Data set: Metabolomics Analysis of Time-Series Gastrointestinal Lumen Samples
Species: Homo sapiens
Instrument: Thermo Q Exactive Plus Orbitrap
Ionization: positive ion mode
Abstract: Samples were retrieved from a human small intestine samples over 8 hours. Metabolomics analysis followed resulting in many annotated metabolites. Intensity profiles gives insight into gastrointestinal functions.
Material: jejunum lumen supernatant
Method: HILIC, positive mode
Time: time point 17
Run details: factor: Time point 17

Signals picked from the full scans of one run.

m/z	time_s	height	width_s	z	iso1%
77.039	810	2.0e6	3	-	-
214.036	811	3.1e5	2	-	-
60.045	811	9.3e5	1	1	3
101.079	811	4.5e5	2	-	-
72.081	811	2.0e6	4	-	-
111.092	811	1.4e6	2	-	-
122.097	811	1.3e6	5	-	-
139.123	811	9.1e5	6	-	-
113.108	812	1.9e6	3	-	-
118.065	812	2.6e6	5	-	-
113.108	813	1.7e6	5	-	-
77.039	813	1.6e6	2	-	-
105.045	813	2.2e5	21	-	-
163.133	814	9.2e5	6	-	-
83.061	814	7.0e5	8	-	-
214.146	814	6.3e5	2	-	-
72.081	815	1.8e6	7	-	-
111.092	815	1.3e6	2	-	-
75.100	815	6.7e5	4	-	-
88.112	815	4.9e5	9	-	-
198.177	815	2.0e5	2	-	-
122.097	815	1.4e6	5	-	-
139.123	816	8.5e5	11	-	-
214.150	816	4.9e5	2	-	-
77.039	816	1.9e6	1	-	-
60.045	816	9.6e5	2	-	-
122.097	817	1.4e6	4	-	-
111.092	817	1.1e6	5	-	-
102.128	817	9.5e5	3	-	-
77.039	818	1.9e6	4	1	7
214.147	818	6.4e5	4	1	12
214.036	818	4.0e5	1	-	-
142.004	818	2.3e5	2	-	-
214.033	818	6.7e5	20	-	-
214.030	818	4.4e5	4	-	-
84.081	819	3.6e5	13	-	-
102.128	820	9.6e5	3	1	9
60.045	820	9.0e5	3	-	-
83.061	820	7.5e5	5	-	-
115.123	820	3.9e5	12	-	-
113.108	820	1.7e6	8	-	-
122.097	821	1.4e6	5	-	-
214.145	821	5.3e5	5	-	-
111.092	821	1.1e6	2	-	-
77.039	821	1.9e6	2	1	6
95.049	821	5.1e5	17	-	-
84.081	821	3.4e5	5	-	-
88.076	822	2.5e6	2	-	-
163.133	822	9.4e5	14	-	-
214.150	822	5.0e5	2	-	-
118.087	823	9.7e5	7	-	-
102.128	823	9.1e5	3	-	-
88.112	823	5.0e5	17	-	-
141.139	823	2.3e5	12	-	-
214.035	823	5.5e5	4	-	-
77.039	823	1.8e6	2	1	8
214.149	824	6.3e5	4	-	-
60.045	824	9.0e5	1	-	-
122.097	825	1.5e6	7	-	-
72.081	825	1.4e6	10	-	-
83.061	825	7.7e5	2	-	-
84.081	825	4.6e5	3	-	-
122.097	825	1.4e6	2	-	-
80.948	825	4.2e5	29	-	-
88.076	825	2.6e6	1	-	-
111.092	826	1.1e6	2	-	-
365.107	826	5.3e5	1	-	-
114.092	826	5.1e5	4	1	7
388.183	826	3.7e5	1	-	-
61.040	826	3.1e5	15	-	-
60.045	827	1.1e6	3	-	-
118.066	827	2.3e6	1	-	-
111.092	827	1.0e6	1	-	-
139.123	827	7.3e5	2	-	-
113.108	827	1.2e6	2	-	-
95.049	827	3.9e5	5	-	-
214.145	828	4.3e5	2	-	-
60.045	828	1.1e6	3	-	-
101.079	828	4.8e5	6	-	-
111.092	828	1.1e6	1	1	8
83.061	828	8.1e5	7	-	-
144.983	828	5.5e5	60	-	-
84.081	828	5.3e5	5	-	-
77.039	828	1.7e6	4	-	-
60.045	828	7.9e5	2	-	-
115.123	828	3.8e5	13	-	-
111.092	829	1.0e6	2	1	9
114.092	829	4.7e5	31	-	-
119.069	829	3.0e5	94	-	-
118.087	830	8.1e5	4	-	-
139.123	830	7.1e5	4	-	-
162.907	830	2.1e5	64	-	-
77.039	831	1.9e6	2	1	7
60.045	831	1.0e6	3	-	-
111.092	831	9.4e5	1	-	-
102.128	831	7.2e5	2	-	-
113.108	832	1.1e6	2	-	-
101.079	832	4.5e5	1	-	-
146.981	832	2.8e5	99	-	-
118.066	833	2.5e6	1	-	-
122.097	833	1.5e6	7	-	-
102.128	833	8.0e5	2	-	-
84.081	833	5.4e5	4	1	5
95.049	833	4.6e5	4	-	-
196.174	833	2.3e5	3	-	-
83.061	834	8.3e5	2	1	8
139.123	834	6.5e5	3	-	-
214.030	834	5.1e5	4	-	-
113.108	835	9.8e5	1	-	-
72.081	835	1.0e6	7	-	-
60.045	835	1.1e6	3	-	-
111.092	835	9.5e5	2	-	-
214.109	835	3.1e5	9	-	-
77.039	835	1.9e6	3	1	8
83.061	836	8.1e5	2	-	-
102.128	836	7.6e5	3	-	-
139.123	836	6.0e5	2	-	-
95.049	836	4.7e5	19	-	-
142.004	836	2.4e5	3	-	-
101.079	837	5.2e5	4	-	-
214.151	837	3.4e5	1	-	-
214.034	837	6.4e5	5	1	11
75.100	837	5.0e5	9	-	-
118.066	838	2.4e6	1	-	-
139.123	839	5.6e5	3	-	-
196.174	839	2.4e5	2	-	-
118.087	839	6.3e5	2	-	-
80.948	839	3.8e5	20	-	-
77.039	839	2.0e6	4	-	-
72.081	840	8.6e5	3	-	-
214.147	840	6.8e5	11	-	-
84.081	840	7.2e5	5	-	-
214.036	841	4.2e5	2	-	-
88.112	841	3.3e5	10	-	-
118.087	841	5.9e5	9	-	-
115.123	841	3.0e5	18	-	-
122.097	842	1.6e6	5	-	-
77.039	842	1.6e6	1	-	-
118.066	842	2.4e6	1	-	-
84.081	842	8.5e5	3	-	-
83.061	843	7.9e5	2	1	8
77.039	843	1.9e6	2	-	-
113.108	843	8.0e5	2	-	-
214.032	843	6.9e5	4	1	12
102.128	843	6.4e5	4	-	-
101.079	843	5.2e5	4	-	-
111.092	844	8.2e5	4	-	-
214.036	844	4.1e5	1	-	-
101.079	845	4.9e5	1	-	-
111.092	845	7.3e5	2	-	-
77.039	845	2.1e6	3	1	7
102.128	845	6.4e5	3	-	-
75.100	845	4.6e5	2	-	-
83.061	845	9.0e5	5	-	-
135.102	845	5.1e5	5	-	-
72.081	846	7.2e5	5	-	-
113.108	846	7.8e5	3	-	-
122.097	846	1.5e6	9	-	-
111.092	846	7.6e5	2	-	-
84.081	847	9.3e5	4	-	-
101.079	847	5.2e5	2	-	-
113.108	848	6.6e5	1	-	-
75.100	848	4.6e5	5	-	-
92.037	848	3.0e5	1	-	-
77.039	848	1.9e6	4	-	-
214.147	849	6.6e5	11	-	-
113.108	849	6.7e5	2	-	-
102.128	849	6.0e5	5	-	-
214.150	849	5.1e5	5	-	-
214.143	849	2.5e5	4	-	-
60.045	851	1.3e6	13	-	-
61.040	852	3.1e5	33	-	-
60.045	852	1.3e6	3	-	-
77.039	852	1.8e6	3	-	-
122.097	852	1.5e6	3	-	-
113.108	852	6.0e5	8	1	6
95.049	854	4.2e5	25	-	-
102.128	854	6.1e5	4	-	-
77.039	855	1.8e6	2	-	-
75.100	855	4.4e5	7	-	-
214.145	856	5.6e5	2	-	-
111.092	856	6.0e5	2	-	-
122.097	856	1.5e6	3	-	-
196.174	856	2.7e5	7	-	-
214.095	856	2.6e6	4	-	-
214.100	856	1.1e6	9	1	10
101.079	856	5.3e5	3	-	-
118.066	857	2.4e6	2	-	-
60.045	857	1.8e6	4	-	-
84.081	857	1.4e6	3	-	-
83.061	857	9.9e5	3	-	-
122.097	857	1.4e6	2	-	-
111.092	858	5.6e5	1	-	-
214.145	859	5.3e5	2	-	-
84.081	859	1.4e6	5	1	7
102.128	859	6.2e5	2	-	-
77.039	859	1.9e6	3	-	-
75.100	859	4.4e5	4	-	-
92.037	860	4.1e5	11	-	-
119.069	860	3.1e5	27	-	-
111.092	860	6.6e5	10	-	-
214.030	861	4.3e5	2	-	-
80.948	861	3.2e5	23	-	-
135.102	862	6.9e5	16	-	-
77.039	862	1.8e6	2	-	-
214.035	862	6.8e5	3	-	-
77.039	863	2.0e6	2	1	8
60.045	863	1.5e6	8	-	-
84.081	863	1.3e6	1	-	-
83.061	863	9.0e5	1	1	7
101.079	863	5.8e5	2	-	-
72.081	863	4.1e5	1	-	-
214.102	864	1.2e6	91	-	-
214.148	864	6.7e5	12	-	-
84.081	864	1.1e6	2	-	-
101.079	864	5.8e5	4	-	-
115.123	864	2.9e5	13	-	-
214.145	865	5.2e5	3	-	-
61.040	865	2.9e5	13	-	-
214.030	865	6.2e5	6	-	-
122.097	866	1.6e6	1	-	-
77.039	866	1.8e6	2	-	-
102.128	866	6.4e5	7	-	-
83.061	867	8.2e5	4	-	-
114.092	867	4.3e5	10	-	-
122.097	868	1.6e6	5	-	-
113.108	868	4.3e5	4	-	-
105.045	868	2.1e5	45	-	-
77.039	868	1.7e6	7	-	-
84.081	868	6.5e5	5	-	-
102.128	869	5.7e5	3	-	-
214.145	869	4.8e5	3	-	-
75.100	869	4.4e5	5	-	-
102.128	870	5.7e5	6	-	-
111.092	870	5.6e5	6	-	-
113.108	870	4.4e5	7	-	-
114.092	871	4.5e5	5	-	-
83.061	871	7.2e5	4	-	-
115.123	872	2.6e5	12	-	-
135.102	872	6.7e5	14	-	-
101.079	874	5.3e5	4	-	-
77.039	874	1.5e6	1	1	10
214.144	874	4.8e5	2	-	-
75.100	874	3.9e5	1	-	-
118.066	875	2.4e6	1	-	-
122.097	875	1.5e6	4	-	-
75.100	876	4.3e5	1	-	-
114.092	876	4.2e5	3	-	-
83.061	877	6.6e5	3	-	-
111.092	877	4.8e5	8	-	-
60.045	877	8.2e5	3	-	-
122.097	877	1.6e6	3	-	-
83.061	878	6.3e5	2	-	-
113.108	878	3.2e5	4	-	-
101.079	879	5.8e5	5	-	-
122.097	879	1.6e6	6	-	-
118.066	880	2.4e6	2	-	-
102.128	880	5.2e5	9	-	-
114.092	880	4.9e5	10	1	7
214.148	880	5.7e5	2	-	-
214.037	880	2.8e5	2	-	-
214.030	880	3.9e5	2	-	-
60.045	881	8.4e5	3	-	-
113.108	881	2.8e5	3	-	-
135.102	882	6.4e5	9	-	-
83.061	882	6.3e5	4	-	-
77.039	883	1.6e6	1	-	-
214.146	883	5.9e5	4	1	11
111.092	883	4.4e5	7	-	-
75.100	883	4.0e5	1	-	-
60.045	883	7.5e5	1	1	4
151.097	883	3.6e5	40	-	-
214.036	884	3.6e5	2	-	-
101.079	884	5.5e5	3	-	-
102.128	885	4.8e5	2	-	-
214.151	885	3.5e5	1	-	-
122.097	885	1.6e6	5	-	-
101.079	886	5.6e5	1	-	-
77.039	886	1.7e6	4	-	-
101.079	887	5.8e5	2	-	-
61.040	888	2.3e5	3	-	-
60.045	888	7.3e5	2	-	-
114.092	888	4.0e5	4	-	-
77.039	889	1.7e6	2	1	7
122.097	889	1.6e6	1	-	-
214.035	889	5.2e5	4	-	-
60.045	890	8.1e5	2	-	-
102.128	890	4.5e5	1	-	-
135.102	891	6.2e5	11	-	-
77.039	891	1.6e6	2	-	-
124.087	891	2.2e5	27	-	-
214.032	891	6.2e5	15	-	-
111.092	891	4.1e5	5	-	-
101.079	892	5.6e5	3	-	-
214.145	893	6.0e5	3	-	-
75.100	893	3.8e5	3	-	-
114.092	893	4.2e5	5	-	-
101.079	894	5.5e5	2	-	-
102.128	894	4.9e5	4	1	6
61.040	894	2.6e5	7	-	-
83.061	894	6.9e5	8	-	-
214.149	894	5.1e5	2	-	-
144.983	894	4.9e5	28	-	-
214.151	895	3.6e5	4	-	-
60.045	895	8.2e5	2	-	-
102.128	896	4.7e5	1	-	-
75.100	896	3.3e5	1	-	-
196.174	896	2.7e5	2	-	-
102.128	897	4.7e5	3	-	-
214.029	897	3.6e5	3	-	-
77.039	898	1.5e6	2	-	-
60.045	898	7.6e5	1	-	-
101.080	898	5.4e5	3	-	-
60.045	899	8.2e5	1	-	-
214.145	899	4.9e5	1	-	-
214.030	899	4.4e5	1	-	-
83.061	899	6.9e5	2	-	-
